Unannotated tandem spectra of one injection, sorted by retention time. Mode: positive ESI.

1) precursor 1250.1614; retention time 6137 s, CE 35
S (above 30% of base peak): [1233.9250]
M (5-30%): [1226.0652, 1133.8358, 996.7501, 995.7151, 981.8783, 759.6960, 743.7034, 529.2152, 477.2097]

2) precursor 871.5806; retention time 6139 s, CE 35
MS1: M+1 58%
S (above 30% of base peak): [593.4138, 533.3372]
M (5-30%): [592.4815]

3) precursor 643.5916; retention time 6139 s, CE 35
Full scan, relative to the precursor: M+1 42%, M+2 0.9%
S (above 30% of base peak): [625.6256]
M (5-30%): [626.5073, 615.4500, 611.5954, 597.7119, 587.2175, 583.4315, 575.0927, 433.1304, 365.0704]

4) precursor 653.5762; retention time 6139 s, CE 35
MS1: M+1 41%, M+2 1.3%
S (above 30% of base peak): [401.3016, 384.3585, 383.2877]
M (5-30%): [636.6608, 635.7204, 389.3250, 369.3059, 355.3826, 215.0511, 201.0495]

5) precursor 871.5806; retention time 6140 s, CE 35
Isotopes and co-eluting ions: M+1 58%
S (above 30% of base peak): [594.4413, 593.5057, 534.4548]
M (5-30%): [595.4516, 592.5315, 535.4211, 533.3927]

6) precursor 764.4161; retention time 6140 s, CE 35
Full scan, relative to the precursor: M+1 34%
S (above 30% of base peak): [746.6772, 745.6286, 689.4890, 612.3022, 518.4409, 500.3749, 392.2623]
M (5-30%): [461.4140, 364.2306, 350.2406]

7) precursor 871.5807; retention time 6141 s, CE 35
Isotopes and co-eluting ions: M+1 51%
S (above 30% of base peak): [593.4095, 533.3801]
M (5-30%): [592.5355]

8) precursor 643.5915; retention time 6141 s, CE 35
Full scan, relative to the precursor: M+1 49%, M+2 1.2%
S (above 30% of base peak): [626.5670, 625.5308, 597.7771]
M (5-30%): [607.4328, 587.2888, 569.4731, 567.4553, 433.5009, 365.4359, 301.2005]

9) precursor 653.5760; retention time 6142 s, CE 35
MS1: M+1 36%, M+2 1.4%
S (above 30% of base peak): [384.3453, 383.3088]
M (5-30%): [636.5931, 635.6323, 401.2217, 389.2844, 355.3301, 333.2964, 215.1346, 201.1429]

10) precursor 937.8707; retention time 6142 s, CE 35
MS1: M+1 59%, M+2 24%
S (above 30% of base peak): [417.2444]
M (5-30%): [919.8739, 876.7674, 717.4670, 643.0975, 625.4584, 522.3285, 449.3625, 435.0441, 431.1971]

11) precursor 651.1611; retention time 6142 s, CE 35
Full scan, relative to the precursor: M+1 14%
S (above 30% of base peak): [632.7283, 519.2220, 271.0471]
M (5-30%): [633.7635, 565.1573]
W (below 5%): [432.9709, 330.3635]

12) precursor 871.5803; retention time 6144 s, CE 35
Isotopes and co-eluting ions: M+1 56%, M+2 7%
S (above 30% of base peak): [593.4142, 533.3922]
M (5-30%): [592.3773]

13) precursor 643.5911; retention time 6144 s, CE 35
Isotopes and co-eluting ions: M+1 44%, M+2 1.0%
S (above 30% of base peak): [626.3257, 625.4125]
M (5-30%): [614.4393, 587.3552, 583.6790, 572.9299, 522.7946, 491.9642, 486.4913, 327.3370]

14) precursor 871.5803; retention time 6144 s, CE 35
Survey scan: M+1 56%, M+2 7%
S (above 30% of base peak): [593.4247, 533.4237]
M (5-30%): [594.3602, 592.5392, 534.4210]

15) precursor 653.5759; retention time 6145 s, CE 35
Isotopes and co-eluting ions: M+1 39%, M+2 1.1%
S (above 30% of base peak): [383.2999, 201.0828]
M (5-30%): [636.5620, 635.7053, 401.2381, 389.2750, 384.3055, 355.3804, 219.0465, 215.0579]

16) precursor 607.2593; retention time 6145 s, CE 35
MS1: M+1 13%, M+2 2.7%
S (above 30% of base peak): [579.3982, 547.3568]
M (5-30%): [589.4014, 580.4341, 548.4195, 519.4457]

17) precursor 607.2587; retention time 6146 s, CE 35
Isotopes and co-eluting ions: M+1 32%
S (above 30% of base peak): [579.3932, 547.3445]
M (5-30%): [589.3682, 580.3913, 548.3194, 519.3791]
W (below 5%): [487.3642]

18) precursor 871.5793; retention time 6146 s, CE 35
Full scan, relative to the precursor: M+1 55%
S (above 30% of base peak): [594.3491, 593.4423, 533.4109]
M (5-30%): [592.6805, 534.4035]

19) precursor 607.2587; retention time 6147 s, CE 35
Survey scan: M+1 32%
S (above 30% of base peak): [580.3788, 579.3746, 548.3669, 547.3774]
M (5-30%): [589.3769, 520.3947, 519.3851]
W (below 5%): [487.4019]

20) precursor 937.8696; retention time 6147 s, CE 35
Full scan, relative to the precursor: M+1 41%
S (above 30% of base peak): [417.2152]
M (5-30%): [908.5867, 871.1788, 699.8367, 685.5436, 647.4002, 449.4021, 435.0813, 433.2388, 431.0602]

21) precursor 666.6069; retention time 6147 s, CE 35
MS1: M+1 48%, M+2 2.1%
S (above 30% of base peak): [650.5799]
M (5-30%): [651.5826, 649.5253, 640.5628, 639.5195, 623.1146, 618.9223, 502.3593, 429.3597, 259.1441]

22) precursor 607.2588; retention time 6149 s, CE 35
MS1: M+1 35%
S (above 30% of base peak): [579.3796, 547.3821]
M (5-30%): [589.2618, 580.4094, 548.3445, 519.3998]

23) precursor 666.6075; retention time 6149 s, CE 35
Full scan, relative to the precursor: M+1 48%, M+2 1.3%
S (above 30% of base peak): [648.7868, 647.7365]

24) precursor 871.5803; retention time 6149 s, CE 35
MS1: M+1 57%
S (above 30% of base peak): [593.4059, 533.3969]
M (5-30%): [594.4032, 592.4198, 534.3991]

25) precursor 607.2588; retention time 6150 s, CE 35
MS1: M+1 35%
S (above 30% of base peak): [580.3687, 579.4139, 548.3745, 547.3658]
M (5-30%): [589.3618, 520.4149, 519.4020]
W (below 5%): [487.3619]

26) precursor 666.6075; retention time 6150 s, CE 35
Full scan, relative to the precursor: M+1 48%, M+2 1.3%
S (above 30% of base peak): [650.0468]
M (5-30%): [650.7743, 637.6244, 626.8752, 623.4885, 619.4598, 618.7765, 524.4240, 521.3261, 337.3958]

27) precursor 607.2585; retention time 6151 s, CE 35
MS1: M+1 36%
S (above 30% of base peak): [580.3972, 579.3898, 548.3944, 547.3627]
M (5-30%): [589.3561, 520.5176, 519.4419]
W (below 5%): [487.3618]

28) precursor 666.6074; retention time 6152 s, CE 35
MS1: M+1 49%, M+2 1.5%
S (above 30% of base peak): [649.7464, 648.7189]
M (5-30%): [407.2146, 389.2889]
W (below 5%): [617.1955, 439.4183, 429.3778]

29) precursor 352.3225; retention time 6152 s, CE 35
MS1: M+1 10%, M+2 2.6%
S (above 30% of base peak): [335.3542]
M (5-30%): [317.2639]

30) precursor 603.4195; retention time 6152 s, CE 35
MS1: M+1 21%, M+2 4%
S (above 30% of base peak): [585.4911, 345.3706]
M (5-30%): [568.6115, 567.6016, 409.3999, 328.3449]

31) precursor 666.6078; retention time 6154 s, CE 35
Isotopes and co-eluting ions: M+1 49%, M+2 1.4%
S (above 30% of base peak): [649.7167, 648.7891]

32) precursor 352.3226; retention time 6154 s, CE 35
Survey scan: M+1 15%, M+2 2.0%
S (above 30% of base peak): [335.2414]
M (5-30%): [317.3881]

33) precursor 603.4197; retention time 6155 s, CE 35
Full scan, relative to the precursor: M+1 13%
S (above 30% of base peak): [585.4190, 345.2957, 328.3548]
M (5-30%): [568.5966, 567.5345, 409.3898, 327.4058]
W (below 5%): [539.7599]

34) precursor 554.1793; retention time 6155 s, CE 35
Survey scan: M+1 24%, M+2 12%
S (above 30% of base peak): [537.1725, 536.3746, 535.4428]
M (5-30%): [510.3763, 507.5560, 504.4827, 487.5795, 486.5018, 370.6756, 275.2985]

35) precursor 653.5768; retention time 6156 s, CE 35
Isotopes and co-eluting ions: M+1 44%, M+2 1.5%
S (above 30% of base peak): [635.6382, 634.7194, 401.2560, 383.3445]
M (5-30%): [593.3394, 389.2213, 369.2913, 355.2798, 271.0988, 215.1523]

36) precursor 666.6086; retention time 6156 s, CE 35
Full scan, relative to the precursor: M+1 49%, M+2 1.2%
S (above 30% of base peak): [649.6772, 648.7261]
W (below 5%): [635.4755]

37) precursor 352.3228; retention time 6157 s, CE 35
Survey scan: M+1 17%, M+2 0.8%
S (above 30% of base peak): [335.2542]
M (5-30%): [317.3135]

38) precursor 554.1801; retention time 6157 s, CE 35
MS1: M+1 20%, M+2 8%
S (above 30% of base peak): [537.3718, 536.4136, 535.3860]
M (5-30%): [517.5296, 508.3372, 504.3956, 468.5092, 448.4621, 370.9666, 345.0934]

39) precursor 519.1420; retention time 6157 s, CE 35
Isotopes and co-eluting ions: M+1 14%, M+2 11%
S (above 30% of base peak): [501.4027, 500.5547, 491.0948, 487.1790, 473.3974, 463.3112, 443.3891, 281.1884, 271.0521]
M (5-30%): [417.4016]

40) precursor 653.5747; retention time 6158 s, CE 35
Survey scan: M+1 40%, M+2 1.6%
S (above 30% of base peak): [635.6626, 634.8448, 401.1218, 383.2927]
M (5-30%): [593.5718, 389.3244, 371.2867, 369.3004, 355.1894, 201.0930]

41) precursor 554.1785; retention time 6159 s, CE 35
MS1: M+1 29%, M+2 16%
S (above 30% of base peak): [536.3643, 535.3896, 504.5307, 486.6555]
M (5-30%): [537.4759, 522.3803, 518.6519, 505.5170, 408.4471, 327.3044]

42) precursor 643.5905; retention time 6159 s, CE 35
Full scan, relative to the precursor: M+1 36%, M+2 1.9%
S (above 30% of base peak): [613.3116, 612.6672]
M (5-30%): [626.4565, 609.4116, 608.3628, 595.2123, 569.3004, 446.8925, 353.2317, 327.1595]

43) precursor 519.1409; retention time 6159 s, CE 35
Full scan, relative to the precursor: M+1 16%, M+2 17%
S (above 30% of base peak): [500.5172, 271.0098, 268.3005]
M (5-30%): [502.9003, 501.3293, 487.2310, 473.4719, 472.4476, 340.1828, 317.2178]

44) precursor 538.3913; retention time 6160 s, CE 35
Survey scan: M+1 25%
S (above 30% of base peak): [520.7064, 282.3275, 281.2818]
M (5-30%): [507.6577, 443.3076, 411.2689, 342.2824, 300.1439, 299.1975, 270.9188]

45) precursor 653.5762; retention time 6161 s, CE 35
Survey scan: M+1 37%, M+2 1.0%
S (above 30% of base peak): [634.9642, 401.1660, 383.2911]
M (5-30%): [635.7238, 389.3865, 369.2682, 355.3643, 333.3384, 215.1847, 200.9656]

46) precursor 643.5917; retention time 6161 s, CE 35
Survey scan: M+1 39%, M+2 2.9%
S (above 30% of base peak): [613.2667]
M (5-30%): [627.6176, 626.8440, 626.0268, 608.4151, 598.7256, 595.3160, 582.5717, 356.8422, 326.9080]

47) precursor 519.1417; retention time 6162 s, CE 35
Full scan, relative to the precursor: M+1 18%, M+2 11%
S (above 30% of base peak): [501.5794, 500.3235, 487.8019, 487.1098, 463.3239, 460.5151, 432.9188, 271.2100, 268.3355]
M (5-30%): [267.2044]

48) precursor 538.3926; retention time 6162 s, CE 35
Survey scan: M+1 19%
S (above 30% of base peak): [520.4034, 479.5569, 299.1403]
M (5-30%): [529.7696, 521.3160, 507.3752, 481.7352, 477.6729, 401.1363, 393.9196]

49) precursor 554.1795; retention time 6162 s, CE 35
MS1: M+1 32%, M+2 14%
S (above 30% of base peak): [537.3562, 536.4084, 505.3860, 372.0562]
M (5-30%): [525.6652, 523.5377, 520.2028, 509.2477, 371.0802, 327.2712]

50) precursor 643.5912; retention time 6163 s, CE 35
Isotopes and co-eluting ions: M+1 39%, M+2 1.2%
S (above 30% of base peak): [613.3012]
M (5-30%): [627.5180, 626.5767, 608.5648, 599.0004, 577.3501, 569.4633, 399.1765, 373.1465, 327.1527]

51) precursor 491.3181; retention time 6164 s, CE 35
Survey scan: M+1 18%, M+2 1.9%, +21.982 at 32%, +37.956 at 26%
S (above 30% of base peak): [473.8078, 473.1909, 463.4420, 417.3494, 353.2320, 297.3655, 268.3024]
M (5-30%): [455.2914, 379.4157, 345.3366]

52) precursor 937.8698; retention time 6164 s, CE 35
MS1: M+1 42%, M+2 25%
S (above 30% of base peak): [918.9875, 435.3705, 431.3120, 417.2818]
M (5-30%): [919.8389, 863.2050, 696.1102, 669.5692, 625.6785, 599.7084]

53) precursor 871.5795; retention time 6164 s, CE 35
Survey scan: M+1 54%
S (above 30% of base peak): [594.4289, 593.5350, 534.3751]
M (5-30%): [595.4111, 592.5429, 535.4781, 533.3945]

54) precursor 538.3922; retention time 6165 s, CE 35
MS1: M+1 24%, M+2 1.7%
S (above 30% of base peak): [281.3358]
M (5-30%): [520.5506, 519.5679, 510.7443, 503.1722, 482.1714, 299.2856, 283.3347, 282.2495, 179.0925]

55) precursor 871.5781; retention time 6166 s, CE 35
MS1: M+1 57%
S (above 30% of base peak): [593.4509, 533.3877]
M (5-30%): [592.6631]

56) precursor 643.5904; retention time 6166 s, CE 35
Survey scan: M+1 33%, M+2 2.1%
S (above 30% of base peak): [626.5563, 625.6694]
M (5-30%): [608.3997, 607.1961, 599.3417, 593.9945, 514.4615, 512.3835, 434.0421, 327.3944]

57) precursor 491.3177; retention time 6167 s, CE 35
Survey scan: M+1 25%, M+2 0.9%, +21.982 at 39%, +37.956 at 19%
S (above 30% of base peak): [473.4976, 472.4378, 403.4869]
M (5-30%): [475.8607, 461.7729, 447.3985, 368.3890, 297.0085, 279.1060, 240.2350]

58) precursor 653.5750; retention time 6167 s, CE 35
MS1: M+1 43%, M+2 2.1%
S (above 30% of base peak): [383.4157]
M (5-30%): [645.9341, 636.5701, 401.2598, 389.3213, 384.4464, 355.3267, 333.3475, 214.9662, 201.1259]

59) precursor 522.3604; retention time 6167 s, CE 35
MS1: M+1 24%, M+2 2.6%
S (above 30% of base peak): [504.5396, 503.5198, 491.4114, 362.4235, 271.3183, 270.2061]
M (5-30%): [490.4943, 462.7075, 350.3387, 247.1589]

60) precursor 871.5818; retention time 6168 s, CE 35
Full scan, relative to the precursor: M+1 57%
S (above 30% of base peak): [593.4094, 533.3920]
M (5-30%): [592.5458]

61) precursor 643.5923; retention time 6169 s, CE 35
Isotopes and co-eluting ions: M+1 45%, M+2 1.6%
S (above 30% of base peak): [626.4545, 625.5075, 612.2110, 371.6823, 327.3751]
M (5-30%): [615.6514, 611.5074, 585.7516, 569.3445, 223.2442]

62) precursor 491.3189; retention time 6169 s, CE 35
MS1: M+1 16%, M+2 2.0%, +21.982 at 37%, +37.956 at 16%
S (above 30% of base peak): [472.7487, 454.3516, 446.4967, 445.1793, 433.1711, 431.4153, 327.2559, 240.7711, 239.0055, 201.1382]

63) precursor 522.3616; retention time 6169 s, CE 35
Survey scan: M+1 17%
S (above 30% of base peak): [504.4651, 478.4149, 270.3160]
M (5-30%): [492.1557, 477.3660, 462.3506, 436.3037, 397.1526, 358.0860, 296.6783]

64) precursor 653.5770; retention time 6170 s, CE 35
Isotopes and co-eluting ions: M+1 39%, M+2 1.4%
S (above 30% of base peak): [401.2670, 383.3647]
M (5-30%): [636.6022, 635.7204, 389.3705, 384.2979, 355.2855, 229.1045, 215.0431, 201.0809]

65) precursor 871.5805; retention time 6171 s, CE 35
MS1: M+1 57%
S (above 30% of base peak): [593.4097, 533.3770]
M (5-30%): [592.4148]

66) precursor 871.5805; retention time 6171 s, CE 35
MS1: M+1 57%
S (above 30% of base peak): [593.4185, 533.4241]
M (5-30%): [594.4131, 592.5812, 534.4283]

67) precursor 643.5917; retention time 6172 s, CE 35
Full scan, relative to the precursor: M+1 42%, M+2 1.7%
S (above 30% of base peak): [626.1927, 625.4728, 612.2299, 573.0110, 356.2112, 327.2000, 301.2789]
M (5-30%): [634.0888, 585.6432, 335.4011]

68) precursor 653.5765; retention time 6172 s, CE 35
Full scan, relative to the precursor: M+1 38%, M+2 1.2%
S (above 30% of base peak): [384.4088, 383.3053]
M (5-30%): [636.4208, 401.2446, 389.2141, 371.4420, 369.2684, 355.3249, 215.0497, 201.0807]

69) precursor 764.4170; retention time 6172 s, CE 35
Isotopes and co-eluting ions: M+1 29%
S (above 30% of base peak): [746.5508, 689.5323, 612.4338, 518.4061, 461.2927, 392.2733]
M (5-30%): [745.5845, 519.4484, 500.3871, 364.4244]

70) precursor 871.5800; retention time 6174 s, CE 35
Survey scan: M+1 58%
S (above 30% of base peak): [593.4227, 533.4044]
M (5-30%): [594.3668, 592.5071, 534.4201]

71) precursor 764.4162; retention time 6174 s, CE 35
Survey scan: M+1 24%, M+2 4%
S (above 30% of base peak): [746.5949, 689.5038, 612.4261, 518.3668, 461.3683, 392.4206]
M (5-30%): [745.6658, 594.2990, 500.4267, 364.4175]

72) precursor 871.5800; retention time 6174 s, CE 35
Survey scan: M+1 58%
S (above 30% of base peak): [594.4041, 593.4214, 534.4124]
M (5-30%): [595.4383, 592.5482, 535.4312, 533.3477]

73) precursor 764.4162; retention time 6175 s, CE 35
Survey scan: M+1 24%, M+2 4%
S (above 30% of base peak): [746.5004, 689.4072, 612.3909, 518.3588, 461.2963, 392.2564]
M (5-30%): [690.5530, 613.3387, 393.3742, 364.2532]

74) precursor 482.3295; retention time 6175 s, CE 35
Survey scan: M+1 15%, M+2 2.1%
S (above 30% of base peak): [433.2299, 391.4081]
M (5-30%): [464.1581, 373.2487]
W (below 5%): [465.2514]

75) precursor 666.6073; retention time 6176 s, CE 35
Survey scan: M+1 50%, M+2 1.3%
S (above 30% of base peak): [648.6232, 647.7520]
M (5-30%): [649.5453, 617.5013, 616.6646, 307.2420]
W (below 5%): [635.4796, 532.4263, 412.3517, 241.1867]

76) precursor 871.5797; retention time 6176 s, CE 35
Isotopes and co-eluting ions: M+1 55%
S (above 30% of base peak): [594.3784, 593.4205, 533.4171]
M (5-30%): [592.5830, 534.4095]

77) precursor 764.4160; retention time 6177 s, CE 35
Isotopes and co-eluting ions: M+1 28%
S (above 30% of base peak): [746.5464, 689.6313, 612.4317, 518.2919, 392.1786]
M (5-30%): [689.0160, 594.4162, 519.2692, 500.4067, 461.3845]

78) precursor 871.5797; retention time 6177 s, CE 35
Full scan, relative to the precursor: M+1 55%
S (above 30% of base peak): [594.3905, 593.4777, 534.4113]
M (5-30%): [595.3617, 592.6825, 535.4807, 533.3930]

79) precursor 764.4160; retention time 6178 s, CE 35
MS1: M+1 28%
S (above 30% of base peak): [746.5033, 689.4171, 612.3881, 518.3898, 392.2935]
M (5-30%): [747.5750, 690.4160, 537.3140, 519.3227, 461.2491]

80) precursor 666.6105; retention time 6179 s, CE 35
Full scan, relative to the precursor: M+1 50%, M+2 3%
S (above 30% of base peak): [648.5256, 647.7021]
M (5-30%): [649.2889, 630.2880, 621.0345, 617.0490, 603.7573, 599.7435, 479.5805, 310.9931]

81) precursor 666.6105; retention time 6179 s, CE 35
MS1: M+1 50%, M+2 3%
S (above 30% of base peak): [649.6011, 648.9236]
M (5-30%): [650.5870, 621.4984, 618.3801, 505.0860, 389.3181, 365.2587, 318.3866, 296.9109]

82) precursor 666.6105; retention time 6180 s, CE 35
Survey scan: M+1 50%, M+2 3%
S (above 30% of base peak): [650.7100, 618.9039]
M (5-30%): [649.8083, 636.4551, 622.7758, 572.4236, 521.6290, 411.3960, 406.8711, 356.9946]

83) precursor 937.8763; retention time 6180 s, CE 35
S (above 30% of base peak): [920.5260, 669.3889, 430.9526, 418.3889, 417.2530]
M (5-30%): [894.8889, 877.7277, 827.9992, 804.3972, 429.1212]

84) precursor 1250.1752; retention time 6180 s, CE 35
S (above 30% of base peak): [1234.1074, 995.7275]
M (5-30%): [1233.4768, 1013.4089, 981.6663, 743.4817]

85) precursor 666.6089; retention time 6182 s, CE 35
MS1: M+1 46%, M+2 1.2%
S (above 30% of base peak): [648.8294, 647.7131]
M (5-30%): [635.5311, 630.8619, 623.9509, 617.6606, 552.3026, 519.6758, 385.1185, 311.3580]

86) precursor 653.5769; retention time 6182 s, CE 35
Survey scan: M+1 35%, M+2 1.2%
S (above 30% of base peak): [635.7186, 635.0106, 383.3803]
M (5-30%): [401.4296, 389.4242, 369.3262, 271.1998, 215.1243, 201.1063, 190.8220]

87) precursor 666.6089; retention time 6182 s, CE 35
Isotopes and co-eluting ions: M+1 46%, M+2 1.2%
S (above 30% of base peak): [649.6220, 648.7543]
M (5-30%): [650.2607, 618.9226, 556.7468, 551.3539, 539.3855, 463.4380, 439.7184, 417.4782]

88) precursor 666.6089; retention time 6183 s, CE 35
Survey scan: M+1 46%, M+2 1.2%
S (above 30% of base peak): [650.6564, 623.4644]
M (5-30%): [637.5022, 624.3134, 622.3654, 619.4698, 618.6712, 605.7365, 601.7518, 407.9768]

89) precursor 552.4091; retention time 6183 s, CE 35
S (above 30% of base peak): [534.3886, 503.2276, 485.4580, 475.5383]
M (5-30%): [533.6290, 457.3776, 447.4718, 405.3354, 331.3036, 233.1760]

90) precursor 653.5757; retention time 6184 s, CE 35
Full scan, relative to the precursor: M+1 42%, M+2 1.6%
S (above 30% of base peak): [635.6770, 634.8237, 401.2382, 383.4238]
M (5-30%): [389.2050, 355.3903, 341.2991, 333.3555, 215.0060, 201.1740]

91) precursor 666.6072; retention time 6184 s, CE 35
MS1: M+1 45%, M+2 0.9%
S (above 30% of base peak): [651.4042, 649.5619, 648.9193, 636.0807, 632.4202, 631.5478, 623.2570, 553.4211, 448.2323]
M (5-30%): [592.5886]

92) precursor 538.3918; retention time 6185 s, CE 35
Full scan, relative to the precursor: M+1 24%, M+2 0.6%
S (above 30% of base peak): [521.4669, 520.5928, 510.3495, 495.4299, 477.5412, 476.8855, 451.1993, 299.1460]
M (5-30%): [503.3958, 485.2119]

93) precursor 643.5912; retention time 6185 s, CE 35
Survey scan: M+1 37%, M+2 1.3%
S (above 30% of base peak): [627.5612, 626.6116, 414.1823]
M (5-30%): [628.6937, 608.2151, 602.4518, 595.3532, 577.4533, 449.3397, 432.4074]

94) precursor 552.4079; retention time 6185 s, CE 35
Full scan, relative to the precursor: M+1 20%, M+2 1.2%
S (above 30% of base peak): [534.3957, 503.2858, 485.4455, 475.4315, 331.3484]
M (5-30%): [533.6387, 457.4202, 405.4586, 387.4397, 205.0135]

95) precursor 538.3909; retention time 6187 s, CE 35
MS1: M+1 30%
S (above 30% of base peak): [520.7408, 519.8091, 495.4783, 281.3403]
M (5-30%): [528.8862, 521.5258, 503.5204, 493.4020, 299.3330, 282.2912]

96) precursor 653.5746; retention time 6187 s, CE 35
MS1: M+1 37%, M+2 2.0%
S (above 30% of base peak): [383.3594]
M (5-30%): [635.6799, 634.9211, 401.3063, 389.3787, 369.2953, 355.3557, 219.0378, 215.1561, 201.0519]

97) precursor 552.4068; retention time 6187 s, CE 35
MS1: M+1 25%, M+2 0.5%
S (above 30% of base peak): [534.4207, 503.2160, 485.5181, 475.4693, 457.3179]
M (5-30%): [533.7618, 405.4484, 377.3624, 359.3283, 331.3170]

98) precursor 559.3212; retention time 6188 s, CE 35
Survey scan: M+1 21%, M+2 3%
S (above 30% of base peak): [541.4862]
M (5-30%): [527.1128, 523.4899, 494.2411, 461.5549, 455.4737, 352.2921, 337.2155, 287.2424, 191.0095]

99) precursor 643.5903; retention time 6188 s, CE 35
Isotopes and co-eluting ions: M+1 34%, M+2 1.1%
S (above 30% of base peak): [627.3614, 626.4333, 414.4678]
M (5-30%): [613.2690, 599.1879, 574.7242, 513.6049, 477.8123, 461.6645, 413.3422]

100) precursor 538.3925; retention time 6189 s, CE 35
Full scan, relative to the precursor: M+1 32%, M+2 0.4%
S (above 30% of base peak): [520.6349, 495.4667, 281.3194]
M (5-30%): [521.4800, 503.1545, 502.3870, 498.8033, 477.3633, 299.3557, 277.0889]

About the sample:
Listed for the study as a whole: Petroselinum crispum, blank sample
Acquired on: LTQ-FT (Thermo Fisher Scientific)
Sample: tissue: root; cultivar: Paramount; organism: Petroselinum crispum
Data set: LC-MS analysis of parsley
